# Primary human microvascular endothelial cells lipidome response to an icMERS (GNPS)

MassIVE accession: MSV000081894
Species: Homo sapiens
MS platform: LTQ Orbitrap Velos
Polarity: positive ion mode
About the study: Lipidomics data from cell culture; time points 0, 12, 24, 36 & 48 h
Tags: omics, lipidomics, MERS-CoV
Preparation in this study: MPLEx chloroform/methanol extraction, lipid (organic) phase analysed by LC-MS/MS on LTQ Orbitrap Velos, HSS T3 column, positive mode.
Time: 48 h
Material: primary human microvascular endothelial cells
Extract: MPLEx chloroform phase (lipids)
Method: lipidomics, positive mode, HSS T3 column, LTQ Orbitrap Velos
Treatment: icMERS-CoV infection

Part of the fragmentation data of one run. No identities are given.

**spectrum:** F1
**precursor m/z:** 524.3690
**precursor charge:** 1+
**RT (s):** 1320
| ProductMz | Abund |
| ----- | ----- |
| 507.4126 | 6 |
| 506.4438 | 68 |
| 469.8694 | 3 |
| 469.1539 | 100 |
| 413.0855 | 3 |
| 239.0695 | 3 |
| 184.1105 | 21 |

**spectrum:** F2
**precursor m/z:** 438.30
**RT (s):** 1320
| ProductMz | Abund |
| ----- | ----- |
| 438.2963 | 38 |
| 420.2863 | 31 |
| 364.2600 | 14 |
| 284.2941 | 48 |
| 266.2836 | 100 |
| 155.0103 | 4 |
| 133.0858 | 1 |
| 103.0385 | 3 |

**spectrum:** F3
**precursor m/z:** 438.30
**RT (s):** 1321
| ProductMz | Abund |
| ----- | ----- |
| 421.3351 | 27 |
| 420.3232 | 100 |
| 395.1412 | 3 |
| 364.2249 | 1 |
| 284.3015 | 28 |

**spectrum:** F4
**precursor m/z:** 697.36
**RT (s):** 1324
| ProductMz | Abund |
| ----- | ----- |
| 680.3793 | 88 |
| 679.5368 | 64 |
| 678.5097 | 9 |
| 662.5870 | 9 |
| 641.3846 | 10 |
| 639.4513 | 100 |
| 638.3493 | 29 |
| 637.3167 | 79 |
| 623.4172 | 12 |
| 610.5453 | 50 |
| 609.5877 | 9 |
| 591.4655 | 8 |
| 585.3811 | 9 |
| 376.3478 | 9 |
| 340.0995 | 10 |
| 323.2913 | 51 |
| 305.3481 | 15 |
| 283.3256 | 19 |

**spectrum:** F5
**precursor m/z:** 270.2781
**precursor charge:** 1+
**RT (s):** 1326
| ProductMz | Abund |
| ----- | ----- |
| 252.2654 | 100 |
| 242.3010 | 3 |
| 234.2856 | 49 |
| 228.2656 | 15 |
| 220.1215 | 13 |
| 219.2201 | 4 |
| 210.9830 | 5 |
| 200.2195 | 13 |
| 198.9661 | 6 |
| 194.2140 | 5 |
| 182.2304 | 3 |
| 172.1458 | 11 |
| 166.1405 | 6 |
| 164.1633 | 9 |
| 155.1390 | 3 |
| 150.1669 | 5 |
| 141.1068 | 4 |
| 136.1417 | 3 |

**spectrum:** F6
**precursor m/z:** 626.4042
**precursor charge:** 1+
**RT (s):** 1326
| ProductMz | Abund |
| ----- | ----- |
| 614.5278 | 3 |
| 581.2384 | 3 |
| 570.4345 | 4 |
| 502.4104 | 4 |
| 460.4117 | 5 |
| 341.2104 | 100 |
| 309.2051 | 13 |
| 308.2733 | 4 |
| 295.1938 | 9 |
| 285.1479 | 41 |
| 283.2627 | 27 |
| 253.1436 | 8 |
| 235.1328 | 4 |
| 191.1065 | 5 |
| 173.0958 | 22 |
| 140.1070 | 5 |
| 135.0802 | 68 |
| 133.0644 | 6 |

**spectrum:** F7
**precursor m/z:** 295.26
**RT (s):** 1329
| ProductMz | Abund |
| ----- | ----- |
| 278.0314 | 8 |
| 277.2726 | 100 |
| 259.2581 | 15 |
| 249.3032 | 23 |
| 239.1060 | 21 |
| 225.2812 | 8 |
| 221.2474 | 8 |
| 211.1080 | 10 |
| 197.1790 | 7 |
| 193.2273 | 16 |
| 183.1660 | 6 |
| 169.1669 | 13 |
| 165.1918 | 11 |
| 151.1340 | 15 |
| 137.1562 | 12 |
| 123.1362 | 13 |
| 111.1509 | 9 |
| 109.1149 | 8 |

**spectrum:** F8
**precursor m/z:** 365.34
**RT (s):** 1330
| ProductMz | Abund |
| ----- | ----- |
| 365.3358 | 18 |
| 348.3951 | 4 |
| 347.3604 | 100 |
| 329.3100 | 15 |
| 309.2540 | 17 |
| 307.2945 | 9 |
| 305.2933 | 5 |
| 267.3324 | 3 |
| 263.3234 | 4 |
| 221.2057 | 3 |
| 205.2305 | 4 |
| 191.2115 | 5 |
| 163.1727 | 4 |
| 151.1564 | 6 |
| 149.1860 | 4 |
| 123.1586 | 11 |
| 111.1204 | 3 |
| 109.1096 | 7 |

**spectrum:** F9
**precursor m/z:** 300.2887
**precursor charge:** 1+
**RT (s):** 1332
| ProductMz | Abund |
| ----- | ----- |
| 300.2890 | 100 |
| 283.2626 | 93 |
| 282.2784 | 29 |
| 270.2808 | 2 |
| 239.2364 | 9 |
| 221.2280 | 2 |
| 201.8819 | 1 |
| 192.0437 | 1 |
| 151.1478 | 2 |
| 140.1430 | 3 |
| 137.1319 | 3 |
| 123.1165 | 6 |
| 115.0293 | 1 |
| 111.1166 | 1 |
| 109.1007 | 9 |
| 97.1009 | 2 |
| 95.0850 | 12 |
| 94.1321 | 1 |

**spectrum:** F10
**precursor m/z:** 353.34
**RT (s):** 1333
| ProductMz | Abund |
| ----- | ----- |
| 353.3397 | 43 |
| 335.2936 | 23 |
| 233.2254 | 11 |
| 193.1945 | 20 |
| 191.1790 | 41 |
| 179.1789 | 13 |
| 177.1634 | 12 |
| 165.1634 | 26 |
| 151.1478 | 72 |
| 149.1322 | 30 |
| 137.1322 | 55 |
| 127.1116 | 23 |
| 125.1321 | 21 |
| 123.1165 | 79 |
| 111.1164 | 62 |
| 109.1008 | 100 |
| 97.1006 | 49 |
| 95.0850 | 43 |

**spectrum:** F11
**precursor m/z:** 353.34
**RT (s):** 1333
| ProductMz | Abund |
| ----- | ----- |
| 335.3052 | 100 |
| 317.3347 | 72 |
| 309.3568 | 19 |
| 275.2514 | 18 |
| 233.2197 | 18 |
| 193.2181 | 80 |
| 191.1315 | 43 |
| 179.1318 | 22 |
| 165.1430 | 45 |
| 151.1062 | 85 |
| 137.1026 | 39 |
| 127.1406 | 18 |
| 125.0989 | 20 |
| 123.0867 | 59 |
| 111.0743 | 23 |
| 109.0956 | 69 |
| 97.0883 | 19 |
| 95.0647 | 32 |

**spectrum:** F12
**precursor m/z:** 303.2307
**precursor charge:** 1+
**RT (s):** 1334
| ProductMz | Abund |
| ----- | ----- |
| 286.2679 | 2 |
| 285.2050 | 27 |
| 247.1097 | 7 |
| 245.2874 | 3 |
| 233.1359 | 9 |
| 229.1642 | 2 |
| 219.1351 | 15 |
| 217.1469 | 5 |
| 205.1741 | 6 |
| 203.2484 | 2 |
| 201.1559 | 100 |
| 191.1104 | 16 |
| 189.1439 | 2 |
| 187.1725 | 2 |
| 177.1421 | 7 |
| 173.2064 | 3 |
| 163.1470 | 4 |
| 149.1145 | 10 |

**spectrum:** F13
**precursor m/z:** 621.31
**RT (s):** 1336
| ProductMz | Abund |
| ----- | ----- |
| 612.9833 | 1 |
| 612.2955 | 3 |
| 604.3577 | 1 |
| 603.5404 | 4 |
| 602.7955 | 3 |
| 566.3260 | 16 |
| 565.2684 | 100 |
| 563.4722 | 1 |
| 561.5309 | 2 |
| 509.3555 | 1 |
| 508.4421 | 2 |
| 507.5113 | 1 |
| 415.3149 | 2 |
| 353.1751 | 9 |
| 322.3267 | 3 |
| 309.3633 | 2 |
| 227.2421 | 1 |

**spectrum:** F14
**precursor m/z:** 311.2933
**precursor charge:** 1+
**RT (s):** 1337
| ProductMz | Abund |
| ----- | ----- |
| 293.2751 | 100 |
| 279.3280 | 7 |
| 275.2697 | 45 |
| 209.2055 | 5 |
| 191.1926 | 16 |
| 179.2228 | 7 |
| 177.1672 | 6 |
| 167.2115 | 5 |
| 165.1809 | 13 |
| 151.1248 | 16 |
| 149.1289 | 7 |
| 137.1758 | 7 |
| 125.1620 | 4 |
| 123.1244 | 10 |
| 111.1180 | 5 |
| 109.1075 | 13 |
| 97.1109 | 5 |
| 95.1087 | 9 |

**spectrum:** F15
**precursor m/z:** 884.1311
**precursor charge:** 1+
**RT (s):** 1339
| ProductMz | Abund |
| ----- | ----- |
| 866.9874 | 12 |
| 865.8348 | 2 |
| 854.1421 | 3 |
| 528.0540 | 23 |
| 510.8369 | 1 |
| 510.0535 | 100 |
| 482.1390 | 2 |
| 339.9536 | 19 |
| 283.1414 | 2 |

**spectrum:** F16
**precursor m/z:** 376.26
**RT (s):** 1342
| ProductMz | Abund |
| ----- | ----- |
| 359.2919 | 26 |
| 358.3529 | 66 |
| 357.3083 | 18 |
| 341.3154 | 8 |
| 334.7375 | 6 |
| 320.2294 | 17 |
| 302.2567 | 27 |
| 293.1948 | 26 |
| 191.2221 | 7 |
| 163.1628 | 11 |
| 151.1958 | 8 |
| 131.0500 | 100 |
| 127.0110 | 7 |
| 123.1252 | 6 |
| 113.0565 | 39 |
| 109.1116 | 10 |
| 95.0643 | 9 |
| 83.0700 | 15 |

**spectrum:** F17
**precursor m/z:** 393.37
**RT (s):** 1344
| ProductMz | Abund |
| ----- | ----- |
| 376.2739 | 73 |
| 375.3487 | 100 |
| 357.3769 | 10 |
| 347.3692 | 5 |
| 338.0924 | 6 |
| 337.0406 | 95 |
| 335.3014 | 4 |
| 271.2229 | 4 |
| 251.1896 | 3 |
| 233.2377 | 6 |
| 193.2019 | 5 |
| 191.1828 | 4 |
| 165.2103 | 4 |
| 151.1259 | 12 |
| 149.1659 | 3 |
| 137.0692 | 4 |
| 123.1304 | 7 |
| 109.0889 | 10 |

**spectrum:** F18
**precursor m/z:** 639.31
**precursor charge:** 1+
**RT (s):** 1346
| ProductMz | Abund |
| ----- | ----- |
| 639.3114 | 20 |
| 611.3250 | 9 |
| 583.2478 | 100 |
| 582.2441 | 22 |
| 527.1851 | 29 |
| 526.1825 | 15 |
| 525.1787 | 2 |
| 471.1224 | 2 |
| 470.1211 | 2 |
| 433.1535 | 2 |
| 395.0914 | 7 |
| 394.0884 | 8 |
| 393.0857 | 4 |
| 369.1815 | 9 |
| 339.0280 | 2 |
| 338.0262 | 3 |
| 337.0228 | 3 |
| 181.0252 | 2 |

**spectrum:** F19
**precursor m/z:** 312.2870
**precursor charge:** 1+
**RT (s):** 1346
| ProductMz | Abund |
| ----- | ----- |
| 295.2695 | 70 |
| 285.2563 | 29 |
| 281.2138 | 13 |
| 268.3304 | 26 |
| 267.2412 | 11 |
| 257.2240 | 100 |
| 253.2782 | 11 |
| 239.2202 | 75 |
| 221.2678 | 15 |
| 151.1740 | 9 |
| 137.0925 | 17 |
| 123.0842 | 22 |
| 109.1120 | 28 |
| 97.0915 | 15 |
| 95.0743 | 31 |
| 83.0874 | 21 |
| 81.0759 | 24 |
| 71.0604 | 7 |

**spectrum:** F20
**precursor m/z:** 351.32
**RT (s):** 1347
| ProductMz | Abund |
| ----- | ----- |
| 334.3188 | 4 |
| 333.3285 | 100 |
| 315.3353 | 12 |
| 309.3793 | 4 |
| 305.3145 | 6 |
| 295.2533 | 9 |
| 293.2545 | 21 |
| 277.2948 | 4 |
| 267.1903 | 4 |
| 239.1744 | 64 |
| 207.2161 | 4 |
| 193.2025 | 5 |
| 191.2025 | 9 |
| 165.1605 | 4 |
| 151.1640 | 13 |
| 127.0667 | 14 |
| 123.1206 | 7 |
| 109.1165 | 11 |

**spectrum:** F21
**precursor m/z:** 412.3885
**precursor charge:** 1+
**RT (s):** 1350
| ProductMz | Abund |
| ----- | ----- |
| 395.3782 | 67 |
| 394.3408 | 100 |
| 384.4384 | 7 |
| 377.3764 | 19 |
| 376.3481 | 79 |
| 370.2506 | 14 |
| 365.4336 | 8 |
| 364.4246 | 8 |
| 356.3561 | 22 |
| 355.2301 | 10 |
| 354.4279 | 17 |
| 338.4064 | 7 |
| 324.3119 | 11 |
| 239.0025 | 38 |
| 227.1116 | 16 |
| 220.9643 | 10 |
| 159.0888 | 23 |
| 141.0387 | 28 |

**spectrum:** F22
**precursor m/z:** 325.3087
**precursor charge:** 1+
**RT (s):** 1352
| ProductMz | Abund |
| ----- | ----- |
| 205.1951 | 15 |
| 191.1790 | 21 |
| 165.1635 | 28 |
| 163.1474 | 20 |
| 151.1477 | 47 |
| 149.1319 | 22 |
| 141.1270 | 13 |
| 137.1322 | 48 |
| 135.1165 | 17 |
| 135.0801 | 15 |
| 125.1320 | 15 |
| 123.1165 | 94 |
| 121.1006 | 22 |
| 111.1164 | 40 |
| 109.1008 | 100 |
| 99.0799 | 16 |
| 97.1007 | 43 |
| 95.0850 | 52 |

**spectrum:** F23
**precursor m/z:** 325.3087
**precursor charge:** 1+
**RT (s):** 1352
| ProductMz | Abund |
| ----- | ----- |
| 307.3036 | 100 |
| 289.2733 | 40 |
| 205.1524 | 6 |
| 193.2072 | 10 |
| 191.2050 | 9 |
| 183.2379 | 4 |
| 167.0145 | 4 |
| 165.1648 | 21 |
| 151.1452 | 16 |
| 141.1617 | 4 |
| 137.1089 | 9 |
| 127.0516 | 4 |
| 125.1667 | 5 |
| 123.1445 | 15 |
| 111.1135 | 6 |
| 109.0753 | 13 |
| 99.1385 | 6 |
| 95.0885 | 6 |

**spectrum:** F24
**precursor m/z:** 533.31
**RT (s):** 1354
| ProductMz | Abund |
| ----- | ----- |
| 524.8414 | 100 |
| 518.4628 | 3 |
| 516.3696 | 7 |
| 515.3926 | 40 |
| 514.5406 | 3 |
| 503.2344 | 5 |
| 497.3769 | 9 |
| 487.4367 | 4 |
| 475.3321 | 7 |
| 473.2344 | 5 |
| 459.4119 | 3 |
| 421.2989 | 26 |
| 420.2921 | 18 |
| 419.3146 | 4 |
| 392.3860 | 8 |
| 379.4155 | 4 |
| 378.3936 | 5 |
| 309.3307 | 17 |

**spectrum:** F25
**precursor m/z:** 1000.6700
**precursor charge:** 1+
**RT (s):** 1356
| ProductMz | Abund |
| ----- | ----- |
| 353.3036 | 1 |
| 309.2779 | 100 |
| 227.2001 | 29 |
| 199.1690 | 3 |
| 177.1118 | 2 |
| 171.1376 | 26 |
| 155.0700 | 3 |
| 133.0856 | 7 |
| 125.0589 | 1 |
| 111.0437 | 3 |
| 99.0435 | 3 |

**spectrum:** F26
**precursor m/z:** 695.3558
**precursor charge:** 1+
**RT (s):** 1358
| ProductMz | Abund |
| ----- | ----- |
| 686.9135 | 77 |
| 678.5427 | 100 |
| 677.6296 | 23 |
| 642.8547 | 4 |
| 639.2859 | 18 |
| 637.5674 | 6 |
| 635.5803 | 26 |
| 619.6329 | 4 |
| 594.5850 | 7 |
| 523.4933 | 4 |
| 506.3540 | 5 |
| 505.4374 | 11 |
| 381.4390 | 4 |
| 311.3669 | 5 |
| 308.2999 | 13 |
| 307.2565 | 10 |
| 283.2526 | 5 |
| 255.2523 | 5 |

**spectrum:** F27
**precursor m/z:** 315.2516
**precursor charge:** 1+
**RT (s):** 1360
| ProductMz | Abund |
| ----- | ----- |
| 298.3101 | 3 |
| 297.2563 | 17 |
| 296.3179 | 4 |
| 279.3380 | 2 |
| 259.2152 | 4 |
| 241.1286 | 4 |
| 231.1557 | 7 |
| 217.1218 | 17 |
| 199.0894 | 100 |
| 189.2042 | 2 |
| 149.1375 | 1 |
| 101.0153 | 73 |
| 99.1217 | 47 |
| 57.0039 | 16 |

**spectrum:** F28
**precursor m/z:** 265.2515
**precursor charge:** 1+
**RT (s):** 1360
| ProductMz | Abund |
| ----- | ----- |
| 265.2517 | 100 |
| 247.2415 | 16 |
| 177.1633 | 7 |
| 167.1426 | 7 |
| 163.1478 | 8 |
| 153.1270 | 7 |
| 149.1322 | 8 |
| 139.1115 | 8 |
| 137.1323 | 7 |
| 135.1165 | 9 |
| 125.0958 | 8 |
| 123.1165 | 11 |
| 121.1009 | 10 |
| 111.1164 | 9 |
| 111.0801 | 8 |
| 109.1008 | 12 |
| 97.1007 | 12 |
| 95.0850 | 12 |

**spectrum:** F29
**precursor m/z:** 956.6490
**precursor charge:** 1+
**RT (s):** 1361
| ProductMz | Abund |
| ----- | ----- |
| 353.3046 | 1 |
| 310.2820 | 2 |
| 309.2778 | 100 |
| 227.2000 | 22 |
| 215.1273 | 1 |
| 199.1688 | 3 |
| 177.1115 | 1 |
| 171.1376 | 20 |
| 155.0699 | 4 |
| 133.0855 | 7 |
| 125.0592 | 1 |
| 111.0436 | 3 |
| 99.0436 | 3 |

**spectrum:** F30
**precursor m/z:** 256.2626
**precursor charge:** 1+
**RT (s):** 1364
| ProductMz | Abund |
| ----- | ----- |
| 239.2391 | 48 |
| 238.2150 | 100 |
| 221.2275 | 11 |
| 220.2577 | 18 |
| 210.2317 | 11 |
| 201.0859 | 4 |
| 187.0694 | 4 |
| 175.0923 | 9 |
| 163.1549 | 4 |
| 159.8944 | 12 |
| 156.0515 | 7 |
| 150.1741 | 5 |
| 137.1192 | 8 |
| 130.1523 | 7 |
| 88.1215 | 14 |
| 57.0495 | 12 |

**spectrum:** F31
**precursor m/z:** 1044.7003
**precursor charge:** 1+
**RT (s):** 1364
| ProductMz | Abund |
| ----- | ----- |
| 353.3042 | 1 |
| 309.2780 | 100 |
| 227.2002 | 12 |
| 199.1687 | 1 |
| 177.1115 | 1 |
| 171.1377 | 11 |
| 155.0700 | 3 |
| 133.0857 | 8 |
| 125.0593 | 1 |
| 111.0437 | 2 |
| 99.0436 | 3 |

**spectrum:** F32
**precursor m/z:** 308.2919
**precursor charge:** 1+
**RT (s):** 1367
| ProductMz | Abund |
| ----- | ----- |
| 291.2905 | 100 |
| 273.3015 | 23 |
| 263.2511 | 7 |
| 253.1964 | 11 |
| 251.2215 | 13 |
| 233.2350 | 8 |
| 207.2029 | 10 |
| 193.1996 | 9 |
| 183.1821 | 9 |
| 165.1908 | 16 |
| 151.1684 | 12 |
| 137.1595 | 10 |
| 123.0725 | 13 |
| 111.1295 | 9 |
| 109.1166 | 11 |
| 97.0901 | 12 |
| 95.0719 | 8 |
| 83.0777 | 8 |

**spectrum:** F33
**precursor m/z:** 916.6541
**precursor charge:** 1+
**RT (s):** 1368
| ProductMz | Abund |
| ----- | ----- |
| 353.3038 | 2 |
| 335.2938 | 1 |
| 310.2823 | 1 |
| 309.2778 | 100 |
| 227.2001 | 10 |
| 199.1691 | 1 |
| 177.1115 | 2 |
| 171.1376 | 10 |
| 133.0856 | 10 |

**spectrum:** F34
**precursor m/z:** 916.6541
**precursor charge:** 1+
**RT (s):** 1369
| ProductMz | Abund |
| ----- | ----- |
| 899.7383 | 100 |
| 898.4901 | 3 |
| 856.7111 | 8 |
| 855.6711 | 3 |
| 811.7054 | 2 |
| 637.3903 | 15 |
| 591.4512 | 2 |
| 573.5362 | 1 |
| 529.3842 | 1 |
| 485.3401 | 2 |
| 441.4725 | 5 |
| 397.3080 | 2 |
| 353.2618 | 7 |
| 335.3171 | 3 |
| 309.3026 | 51 |
| 227.2182 | 4 |

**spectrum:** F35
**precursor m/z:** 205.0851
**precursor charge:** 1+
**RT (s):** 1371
| ProductMz | Abund |
| ----- | ----- |
| 187.1666 | 22 |
| 162.1617 | 1 |
| 161.1888 | 8 |
| 159.1282 | 1 |
| 149.0430 | 100 |
| 147.1538 | 5 |
| 145.1286 | 2 |
| 135.1194 | 49 |
| 123.1405 | 5 |
| 121.1567 | 10 |
| 109.1132 | 14 |
| 99.1327 | 2 |

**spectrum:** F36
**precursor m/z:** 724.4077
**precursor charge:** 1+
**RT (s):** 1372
| ProductMz | Abund |
| ----- | ----- |
| 715.6177 | 66 |
| 707.6144 | 69 |
| 706.7623 | 100 |
| 689.5986 | 28 |
| 688.5471 | 21 |
| 671.7003 | 15 |
| 668.3986 | 16 |
| 666.4979 | 25 |
| 661.6060 | 39 |
| 647.5317 | 15 |
| 638.4632 | 56 |
| 637.4860 | 12 |
| 541.5129 | 17 |
| 387.2739 | 12 |
| 364.2644 | 15 |
| 328.7813 | 17 |
| 310.2897 | 43 |
| 233.0680 | 16 |

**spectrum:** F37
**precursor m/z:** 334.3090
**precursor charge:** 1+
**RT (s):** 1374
| ProductMz | Abund |
| ----- | ----- |
| 334.3091 | 100 |
| 316.2988 | 20 |
| 306.3147 | 30 |
| 236.2003 | 17 |
| 218.1898 | 13 |
| 208.1689 | 18 |
| 194.1897 | 13 |
| 190.1585 | 14 |
| 180.1742 | 99 |
| 169.1584 | 31 |
| 155.1426 | 27 |
| 141.1271 | 40 |
| 138.1275 | 17 |
| 127.1114 | 26 |
| 124.1118 | 19 |
| 123.1164 | 28 |
| 109.1008 | 38 |
| 95.0850 | 41 |

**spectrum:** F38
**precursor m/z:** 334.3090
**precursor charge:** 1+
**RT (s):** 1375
| ProductMz | Abund |
| ----- | ----- |
| 317.1406 | 4 |
| 316.3090 | 100 |
| 248.2929 | 4 |
| 246.2579 | 5 |
| 236.2059 | 4 |
| 232.2341 | 4 |
| 222.2103 | 3 |
| 218.2276 | 6 |
| 208.1970 | 34 |
| 204.2284 | 5 |
| 194.1900 | 11 |
| 180.2162 | 11 |
| 154.1310 | 4 |
| 141.1404 | 16 |
| 127.0878 | 7 |
| 123.1214 | 5 |
| 95.1095 | 4 |
| 81.1094 | 3 |

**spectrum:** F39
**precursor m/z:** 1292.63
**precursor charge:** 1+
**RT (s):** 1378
| ProductMz | Abund |
| ----- | ----- |
| 1283.7852 | 7 |
| 1275.7352 | 10 |
| 1264.2369 | 6 |
| 1256.4923 | 8 |
| 1253.5249 | 6 |
| 1242.3602 | 6 |
| 1240.0164 | 4 |
| 1200.9049 | 13 |
| 1193.0110 | 4 |
| 1045.3438 | 8 |
| 987.7772 | 5 |
| 974.8955 | 100 |
| 966.7464 | 11 |
| 955.3281 | 5 |
| 904.5219 | 10 |
| 689.3430 | 13 |
| 584.3598 | 5 |
| 480.5817 | 12 |

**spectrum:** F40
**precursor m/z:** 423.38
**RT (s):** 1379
| ProductMz | Abund |
| ----- | ----- |
| 405.3712 | 100 |
| 387.3607 | 21 |
| 191.1789 | 13 |
| 177.1632 | 8 |
| 165.1633 | 8 |
| 163.1475 | 12 |
| 151.1477 | 32 |
| 149.1320 | 9 |
| 140.1431 | 9 |
| 139.1115 | 8 |
| 137.1321 | 17 |
| 123.1165 | 29 |
| 121.1008 | 8 |
| 111.1164 | 14 |
| 111.0800 | 8 |
| 109.1007 | 41 |
| 97.1007 | 12 |
| 95.0850 | 17 |

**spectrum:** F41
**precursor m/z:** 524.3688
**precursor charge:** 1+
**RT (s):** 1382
| ProductMz | Abund |
| ----- | ----- |
| 507.4117 | 3 |
| 506.4254 | 100 |
| 469.9085 | 2 |
| 469.1815 | 77 |
| 413.0775 | 2 |
| 239.0740 | 2 |
| 184.0991 | 30 |

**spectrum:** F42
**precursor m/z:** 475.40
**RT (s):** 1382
| ProductMz | Abund |
| ----- | ----- |
| 461.5225 | 3 |
| 460.3951 | 13 |
| 458.3571 | 1 |
| 457.3980 | 5 |
| 420.0101 | 2 |
| 419.2292 | 100 |
| 403.4128 | 5 |
| 401.3046 | 3 |
| 364.2561 | 5 |
| 363.2895 | 57 |
| 322.3324 | 2 |
| 321.2635 | 16 |
| 209.1605 | 3 |

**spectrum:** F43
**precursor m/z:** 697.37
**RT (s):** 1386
| ProductMz | Abund |
| ----- | ----- |
| 655.3072 | 1 |
| 639.3200 | 2 |
| 599.2454 | 1 |
| 353.3059 | 2 |
| 310.2812 | 58 |
| 309.2776 | 100 |
| 199.1320 | 1 |
| 177.1111 | 3 |
| 134.0892 | 1 |
| 133.0854 | 13 |
| 102.1271 | 2 |

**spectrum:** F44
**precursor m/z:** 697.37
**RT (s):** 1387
| ProductMz | Abund |
| ----- | ----- |
| 680.5569 | 100 |
| 679.6426 | 56 |
| 678.9315 | 7 |
| 662.5342 | 1 |
| 661.6547 | 1 |
| 655.3914 | 3 |
| 641.3226 | 2 |
| 639.3893 | 5 |
| 638.5120 | 2 |
| 637.4471 | 8 |
| 636.6803 | 2 |
| 610.5395 | 5 |
| 354.3968 | 1 |
| 323.3140 | 3 |
| 310.3513 | 20 |
| 309.2749 | 39 |
| 283.3222 | 2 |

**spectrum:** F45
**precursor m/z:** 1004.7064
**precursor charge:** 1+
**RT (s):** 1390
| ProductMz | Abund |
| ----- | ----- |
| 988.4291 | 2 |
| 987.7503 | 100 |
| 944.8397 | 2 |
| 943.8668 | 3 |
| 899.8448 | 2 |
| 749.7360 | 1 |
| 679.5317 | 3 |
| 617.5426 | 2 |
| 573.4666 | 2 |
| 529.4102 | 1 |
| 485.4726 | 3 |
| 441.3517 | 6 |
| 397.3267 | 3 |
| 353.2783 | 8 |
| 335.3352 | 3 |
| 309.2941 | 56 |
| 291.3291 | 1 |
| 273.3202 | 1 |

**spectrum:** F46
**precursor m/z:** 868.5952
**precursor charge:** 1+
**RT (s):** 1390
| ProductMz | Abund |
| ----- | ----- |
| 309.2779 | 100 |
| 227.2002 | 32 |
| 199.1688 | 3 |
| 177.1119 | 1 |
| 171.1377 | 29 |
| 155.0699 | 3 |
| 133.0856 | 6 |
| 125.0595 | 1 |
| 111.0437 | 3 |
| 99.0436 | 3 |

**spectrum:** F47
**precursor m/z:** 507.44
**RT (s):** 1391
| ProductMz | Abund |
| ----- | ----- |
| 507.4369 | 100 |
| 489.3861 | 1 |
| 448.2883 | 3 |
| 447.3782 | 1 |
| 447.2863 | 4 |
| 395.3116 | 26 |
| 389.3371 | 1 |
| 283.1869 | 7 |

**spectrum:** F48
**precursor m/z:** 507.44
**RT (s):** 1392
| ProductMz | Abund |
| ----- | ----- |
| 490.4275 | 7 |
| 489.4430 | 30 |
| 471.4759 | 4 |
| 461.3855 | 3 |
| 451.2501 | 4 |
| 449.4180 | 4 |
| 448.3880 | 7 |
| 447.3449 | 15 |
| 443.4250 | 2 |
| 433.4041 | 3 |
| 424.3613 | 2 |
| 419.4922 | 2 |
| 396.4059 | 5 |
| 395.3234 | 100 |
| 391.3576 | 1 |
| 389.3288 | 2 |
| 283.1920 | 36 |
| 241.2156 | 2 |

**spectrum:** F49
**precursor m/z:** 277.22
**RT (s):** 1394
| ProductMz | Abund |
| ----- | ----- |
| 259.2585 | 100 |
| 235.2962 | 13 |
| 221.2470 | 34 |
| 217.2535 | 9 |
| 207.2295 | 17 |
| 203.2053 | 23 |
| 191.2338 | 11 |
| 179.2328 | 11 |
| 177.2147 | 14 |
| 175.2153 | 20 |
| 165.1454 | 30 |
| 163.1100 | 13 |
| 161.0821 | 15 |
| 151.1805 | 45 |
| 137.1171 | 19 |
| 135.1601 | 13 |
| 123.1670 | 20 |
| 109.1096 | 19 |

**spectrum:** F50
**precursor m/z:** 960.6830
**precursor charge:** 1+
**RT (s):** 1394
| ProductMz | Abund |
| ----- | ----- |
| 353.3044 | 2 |
| 335.2935 | 1 |
| 310.2821 | 2 |
| 309.2780 | 100 |
| 227.2004 | 4 |
| 177.1118 | 2 |
| 171.1378 | 3 |
| 133.0857 | 10 |

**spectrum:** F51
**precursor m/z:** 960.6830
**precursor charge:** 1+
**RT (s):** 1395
| ProductMz | Abund |
| ----- | ----- |
| 943.6659 | 100 |
| 900.6956 | 10 |
| 899.7303 | 4 |
| 855.6596 | 2 |
| 661.3944 | 3 |
| 660.3772 | 3 |
| 659.4082 | 1 |
| 635.4281 | 3 |
| 617.4912 | 1 |
| 529.4901 | 1 |
| 485.3276 | 3 |
| 441.2772 | 6 |
| 397.2973 | 2 |
| 353.2837 | 6 |
| 335.2797 | 4 |
| 309.9180 | 2 |
| 309.2574 | 51 |
| 227.1816 | 1 |

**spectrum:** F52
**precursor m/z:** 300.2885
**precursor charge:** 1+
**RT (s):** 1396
| ProductMz | Abund |
| ----- | ----- |
| 300.2888 | 100 |
| 283.2625 | 98 |
| 282.2785 | 30 |
| 239.2363 | 10 |
| 221.2258 | 2 |
| 137.1325 | 3 |
| 123.1164 | 5 |
| 109.1007 | 9 |
| 97.1005 | 3 |
| 95.0850 | 10 |

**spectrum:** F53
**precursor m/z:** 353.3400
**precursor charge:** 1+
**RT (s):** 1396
| ProductMz | Abund |
| ----- | ----- |
| 353.3354 | 13 |
| 193.1946 | 16 |
| 191.1791 | 36 |
| 177.1635 | 12 |
| 165.1633 | 19 |
| 163.1477 | 13 |
| 151.1477 | 67 |
| 149.1322 | 29 |
| 137.1322 | 49 |
| 135.1165 | 13 |
| 127.1115 | 18 |
| 125.1322 | 16 |
| 123.1165 | 76 |
| 121.1008 | 10 |
| 111.1164 | 51 |
| 109.1008 | 100 |
| 97.1007 | 44 |
| 95.0850 | 42 |

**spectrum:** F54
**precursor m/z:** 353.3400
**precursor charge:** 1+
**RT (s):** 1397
| ProductMz | Abund |
| ----- | ----- |
| 335.3445 | 84 |
| 317.3701 | 66 |
| 309.3813 | 20 |
| 297.2426 | 13 |
| 293.3606 | 14 |
| 233.2729 | 21 |
| 207.2082 | 16 |
| 193.2124 | 70 |
| 191.2300 | 50 |
| 179.1996 | 24 |
| 165.2120 | 43 |
| 151.1704 | 100 |
| 137.1403 | 37 |
| 127.1347 | 14 |
| 125.1198 | 18 |
| 123.1672 | 68 |
| 111.1492 | 25 |
| 95.1275 | 40 |

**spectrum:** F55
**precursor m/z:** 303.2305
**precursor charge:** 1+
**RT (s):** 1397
| ProductMz | Abund |
| ----- | ----- |
| 303.2296 | 34 |
| 286.2589 | 6 |
| 285.2800 | 39 |
| 247.2000 | 6 |
| 245.1629 | 4 |
| 233.1283 | 16 |
| 219.0903 | 18 |
| 217.1888 | 8 |
| 215.1970 | 3 |
| 205.1705 | 4 |
| 201.1101 | 100 |
| 191.1069 | 26 |
| 177.0921 | 7 |
| 173.1196 | 3 |
| 163.1745 | 3 |
| 149.0320 | 13 |
| 135.1328 | 5 |
| 107.0380 | 4 |

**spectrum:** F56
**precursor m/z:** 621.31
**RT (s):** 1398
| ProductMz | Abund |
| ----- | ----- |
| 612.3530 | 3 |
| 604.5336 | 1 |
| 603.5400 | 4 |
| 602.6650 | 1 |
| 575.6622 | 2 |
| 566.2979 | 15 |
| 565.3197 | 100 |
| 563.4738 | 1 |
| 561.5558 | 1 |
| 545.5457 | 3 |
| 509.3200 | 3 |
| 508.3967 | 1 |
| 503.5244 | 1 |
| 415.2411 | 2 |
| 353.2027 | 7 |
| 322.3044 | 19 |
| 279.2456 | 1 |

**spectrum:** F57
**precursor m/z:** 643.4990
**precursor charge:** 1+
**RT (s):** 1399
| ProductMz | Abund |
| ----- | ----- |
| 643.4979 | 9 |
| 557.4397 | 29 |
| 531.3737 | 8 |
| 529.4457 | 6 |
| 501.3773 | 7 |
| 490.3837 | 6 |
| 489.3775 | 21 |
| 475.3127 | 12 |
| 458.3214 | 4 |
| 445.3148 | 100 |
| 430.2918 | 8 |
| 417.3203 | 7 |
| 403.3167 | 4 |
| 402.2609 | 4 |
| 378.2604 | 16 |
| 377.2527 | 21 |
| 291.1923 | 12 |
| 140.1068 | 41 |

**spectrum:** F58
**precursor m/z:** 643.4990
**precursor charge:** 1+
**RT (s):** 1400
| ProductMz | Abund |
| ----- | ----- |
| 634.9610 | 2 |
| 626.5504 | 8 |
| 625.5673 | 8 |
| 613.5197 | 34 |
| 587.4634 | 25 |
| 570.4553 | 2 |
| 557.4749 | 87 |
| 556.5636 | 4 |
| 531.3624 | 100 |
| 516.4966 | 6 |
| 513.4647 | 2 |
| 501.4290 | 8 |
| 490.4053 | 34 |
| 489.5667 | 2 |
| 488.5118 | 4 |
| 475.3261 | 17 |
| 445.3298 | 11 |
| 378.2661 | 19 |

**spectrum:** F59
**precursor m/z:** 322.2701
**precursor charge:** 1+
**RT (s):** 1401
| ProductMz | Abund |
| ----- | ----- |
| 305.2610 | 23 |
| 304.3061 | 100 |
| 287.2500 | 10 |
| 286.2552 | 13 |
| 276.2917 | 7 |
| 264.2969 | 16 |
| 238.2281 | 11 |
| 220.2398 | 17 |
| 219.1281 | 6 |
| 210.1312 | 15 |
| 209.0339 | 30 |
| 180.2326 | 5 |
| 138.1849 | 6 |
| 137.1268 | 6 |
| 125.1457 | 5 |
| 124.1655 | 6 |
| 123.1587 | 10 |
| 121.0412 | 6 |

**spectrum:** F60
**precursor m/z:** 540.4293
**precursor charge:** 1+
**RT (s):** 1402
| ProductMz | Abund |
| ----- | ----- |
| 540.4243 | 34 |
| 422.3991 | 1 |
| 366.3357 | 5 |
| 340.3200 | 100 |
| 300.2889 | 4 |
| 283.2626 | 10 |
| 159.0800 | 1 |
| 133.0857 | 2 |
| 123.1165 | 18 |
| 102.0907 | 1 |

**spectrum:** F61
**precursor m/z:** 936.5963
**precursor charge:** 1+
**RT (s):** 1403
| ProductMz | Abund |
| ----- | ----- |
| 738.6038 | 14 |
| 664.6373 | 17 |
| 581.2308 | 21 |
| 526.1458 | 16 |
| 467.0822 | 17 |
| 452.4026 | 14 |
| 427.9601 | 19 |
| 405.2583 | 15 |
| 404.9516 | 15 |
| 309.2760 | 20 |
| 264.2396 | 16 |
| 230.0824 | 19 |
| 199.1316 | 33 |
| 185.1534 | 100 |
| 135.8457 | 16 |
| 108.0346 | 14 |

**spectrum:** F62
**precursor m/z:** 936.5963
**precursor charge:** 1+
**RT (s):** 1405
| ProductMz | Abund |
| ----- | ----- |
| 936.5930 | 10 |
| 919.6398 | 3 |
| 918.6643 | 3 |
| 901.6827 | 2 |
| 677.5783 | 1 |
| 675.7222 | 1 |
| 652.5213 | 1 |
| 638.3973 | 1 |
| 637.4518 | 4 |
| 618.4258 | 2 |
| 300.2366 | 100 |
| 283.3493 | 5 |

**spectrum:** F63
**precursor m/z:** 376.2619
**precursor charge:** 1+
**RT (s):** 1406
| ProductMz | Abund |
| ----- | ----- |
| 359.2063 | 34 |
| 358.3310 | 93 |
| 357.3639 | 25 |
| 341.2877 | 10 |
| 331.3479 | 21 |
| 320.2449 | 20 |
| 319.2798 | 10 |
| 302.2625 | 23 |
| 293.2020 | 35 |
| 292.2698 | 8 |
| 236.2009 | 8 |
| 191.1902 | 10 |
| 137.1263 | 8 |
| 131.0258 | 100 |
| 113.0569 | 44 |
| 97.0523 | 9 |
| 95.1129 | 14 |
| 85.1120 | 8 |

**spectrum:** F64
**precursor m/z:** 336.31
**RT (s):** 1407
| ProductMz | Abund |
| ----- | ----- |
| 319.3330 | 47 |
| 318.3477 | 13 |
| 301.3193 | 14 |
| 280.3445 | 2 |
| 266.3208 | 2 |
| 252.2356 | 3 |
| 224.1740 | 100 |
| 221.2404 | 2 |
| 210.2454 | 2 |
| 198.1998 | 2 |
| 184.2182 | 2 |
| 175.1899 | 2 |
| 163.1346 | 4 |
| 159.1700 | 2 |
| 141.1244 | 2 |
| 137.1584 | 2 |
| 112.0276 | 24 |
| 83.0961 | 3 |

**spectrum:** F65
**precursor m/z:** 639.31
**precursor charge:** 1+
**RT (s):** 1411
| ProductMz | Abund |
| ----- | ----- |
| 639.3106 | 16 |
| 583.2474 | 100 |
| 582.2445 | 22 |
| 527.1852 | 32 |
| 526.1826 | 14 |
| 525.1777 | 2 |
| 471.1242 | 3 |
| 470.1185 | 2 |
| 395.0909 | 7 |
| 394.0885 | 8 |
| 393.0849 | 4 |
| 339.0280 | 3 |
| 338.0264 | 4 |
| 337.0231 | 3 |

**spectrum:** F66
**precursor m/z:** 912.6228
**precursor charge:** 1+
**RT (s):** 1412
| ProductMz | Abund |
| ----- | ----- |
| 353.3042 | 1 |
| 309.2780 | 100 |
| 227.2001 | 12 |
| 199.1691 | 1 |
| 177.1117 | 1 |
| 171.1377 | 10 |
| 155.0699 | 3 |
| 133.0857 | 6 |
| 125.0595 | 1 |
| 111.0437 | 2 |
| 99.0437 | 3 |

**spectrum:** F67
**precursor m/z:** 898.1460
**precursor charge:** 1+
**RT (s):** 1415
| ProductMz | Abund |
| ----- | ----- |
| 542.1230 | 4 |
| 524.1136 | 2 |
| 340.0040 | 100 |
| 310.2804 | 1 |
| 309.2778 | 2 |
| 227.2000 | 5 |
| 199.1685 | 2 |
| 167.1059 | 1 |
| 149.0957 | 2 |
| 139.1114 | 14 |
| 131.0851 | 1 |
| 121.1008 | 12 |
| 111.1163 | 2 |
| 107.0850 | 2 |
| 95.0849 | 1 |
| 93.0694 | 3 |

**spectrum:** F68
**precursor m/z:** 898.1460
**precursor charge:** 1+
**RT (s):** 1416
| ProductMz | Abund |
| ----- | ----- |
| 881.2537 | 12 |
| 880.4423 | 4 |
| 868.2850 | 9 |
| 542.1036 | 31 |
| 524.7075 | 3 |
| 524.0797 | 100 |
| 496.2000 | 3 |
| 339.9744 | 17 |
| 310.3007 | 1 |
| 309.3005 | 2 |
| 227.2340 | 3 |

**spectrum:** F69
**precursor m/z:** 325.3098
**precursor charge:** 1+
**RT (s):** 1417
| ProductMz | Abund |
| ----- | ----- |
| 165.1634 | 18 |
| 163.1478 | 23 |
| 151.1478 | 38 |
| 149.1323 | 19 |
| 149.0590 | 12 |
| 137.1321 | 39 |
| 135.1165 | 22 |
| 135.0803 | 33 |
| 127.1111 | 12 |
| 123.1165 | 96 |
| 121.1007 | 27 |
| 111.1165 | 34 |
| 111.0799 | 15 |
| 109.1008 | 100 |
| 107.0852 | 23 |
| 99.0798 | 20 |
| 97.1007 | 45 |
| 95.0850 | 88 |

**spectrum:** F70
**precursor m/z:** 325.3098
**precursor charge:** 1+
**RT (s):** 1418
| ProductMz | Abund |
| ----- | ----- |
| 308.2880 | 4 |
| 307.2869 | 100 |
| 289.3086 | 31 |
| 265.2640 | 3 |
| 251.2429 | 3 |
| 193.2430 | 4 |
| 191.1478 | 7 |
| 179.1795 | 5 |
| 165.1465 | 10 |
| 163.1339 | 5 |
| 151.1521 | 11 |
| 141.1412 | 3 |
| 139.0809 | 3 |
| 137.0959 | 5 |
| 125.1575 | 5 |
| 111.0831 | 4 |
| 109.0678 | 8 |
| 99.1229 | 3 |

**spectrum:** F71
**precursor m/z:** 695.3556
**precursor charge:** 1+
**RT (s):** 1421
| ProductMz | Abund |
| ----- | ----- |
| 686.8473 | 68 |
| 678.3859 | 100 |
| 677.5054 | 31 |
| 665.5874 | 7 |
| 639.4142 | 28 |
| 637.3745 | 7 |
| 635.5003 | 28 |
| 623.6447 | 7 |
| 536.2880 | 7 |
| 532.9986 | 8 |
| 514.6736 | 8 |
| 434.8317 | 9 |
| 415.3595 | 5 |
| 408.2914 | 7 |
| 371.3796 | 5 |
| 369.2524 | 10 |
| 311.3304 | 21 |
| 181.0717 | 8 |

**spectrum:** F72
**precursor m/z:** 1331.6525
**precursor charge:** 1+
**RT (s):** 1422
| ProductMz | Abund |
| ----- | ----- |
| 1313.9146 | 43 |
| 1297.1042 | 22 |
| 1296.4410 | 30 |
| 1295.1481 | 15 |
| 1284.7864 | 12 |
| 1274.7205 | 20 |
| 1271.1482 | 14 |
| 1048.6475 | 39 |
| 1013.3190 | 100 |
| 941.5452 | 15 |
| 917.1982 | 20 |
| 881.2783 | 15 |
| 878.9982 | 14 |
| 877.6437 | 20 |
| 848.7967 | 23 |
| 748.6343 | 37 |
| 679.5820 | 14 |
| 401.2912 | 15 |

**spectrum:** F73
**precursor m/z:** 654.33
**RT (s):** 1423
| ProductMz | Abund |
| ----- | ----- |
| 637.3052 | 82 |
| 601.8659 | 4 |
| 597.2649 | 5 |
| 581.2408 | 100 |
| 525.1744 | 12 |
| 443.7013 | 4 |
| 382.7920 | 4 |
| 359.8985 | 4 |
| 194.8440 | 4 |
| 175.1147 | 4 |
| 159.1787 | 4 |
| 140.9409 | 3 |
| 109.8451 | 4 |

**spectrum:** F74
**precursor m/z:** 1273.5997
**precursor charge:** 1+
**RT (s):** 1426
| ProductMz | Abund |
| ----- | ----- |
| 1124.7784 | 3 |
| 945.0727 | 2 |
| 808.0347 | 3 |
| 793.3959 | 2 |
| 793.3290 | 2 |
| 666.4219 | 3 |
| 637.3034 | 25 |
| 608.6168 | 3 |
| 581.2414 | 100 |
| 577.0466 | 2 |
| 525.1827 | 22 |
| 484.4453 | 3 |
| 469.1189 | 3 |
| 469.0676 | 2 |
| 393.0871 | 8 |
| 367.9371 | 3 |
| 337.0222 | 4 |
| 240.1929 | 2 |
